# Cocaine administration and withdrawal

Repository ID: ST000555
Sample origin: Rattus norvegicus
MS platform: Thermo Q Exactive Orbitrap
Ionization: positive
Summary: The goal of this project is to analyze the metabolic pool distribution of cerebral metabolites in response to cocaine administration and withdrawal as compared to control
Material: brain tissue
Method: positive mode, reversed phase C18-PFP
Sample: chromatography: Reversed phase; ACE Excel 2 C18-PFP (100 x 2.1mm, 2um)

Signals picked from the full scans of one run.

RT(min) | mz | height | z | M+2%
2.10 | 417.4 | 3.1e4 | - | -
2.10 | 299.2 | 2.9e4 | - | -
2.10 | 216.2 | 2.6e4 | - | -
2.11 | 148.1 | 4.7e4 | - | -
2.11 | 627.5 | 2.6e4 | - | -
2.11 | 290.2 | 2.5e4 | - | -
2.12 | 261.1 | 4.4e4 | - | -
2.12 | 95.4 | 4.2e4 | - | -
2.12 | 204.2 | 3.8e4 | - | -
2.12 | 746.6 | 2.7e4 | - | -
2.12 | 238.2 | 1.1e5 | - | -
2.12 | 506.1 | 3.3e4 | - | -
2.12 | 475.2 | 3.3e4 | - | -
2.13 | 389.1 | 9.7e4 | 1 | -
2.13 | 237.2 | 7.8e4 | - | -
2.13 | 506.5 | 3.5e4 | - | -
2.13 | 370.9 | 2.9e4 | - | -
2.14 | 240.1 | 2.9e4 | - | -
2.14 | 295.2 | 4.0e4 | 1 | -
2.15 | 357.9 | 8.0e4 | - | -
2.15 | 306.1 | 3.1e4 | - | -
2.15 | 343.2 | 2.7e4 | - | -
2.16 | 367.4 | 6.6e4 | - | -
2.16 | 393.3 | 4.6e4 | 1 | -
2.16 | 380.7 | 4.5e4 | - | -
2.16 | 280.1 | 3.6e4 | - | -
2.16 | 625.7 | 2.9e4 | - | -
2.16 | 98.0 | 2.8e4 | - | -
2.16 | 413.1 | 2.6e4 | - | -
2.16 | 493.0 | 4.5e4 | 1 | -
2.16 | 129.2 | 3.7e4 | - | -
2.16 | 423.4 | 3.2e4 | - | -
2.16 | 252.2 | 3.2e4 | - | -
2.16 | 253.2 | 2.7e4 | - | -
2.16 | 570.3 | 2.7e4 | 1 | -
2.17 | 239.2 | 3.5e4 | - | -
2.17 | 264.0 | 3.1e4 | - | -
2.18 | 202.1 | 6.0e4 | - | -
2.18 | 218.1 | 3.8e4 | - | -
2.18 | 432.8 | 4.2e4 | - | -
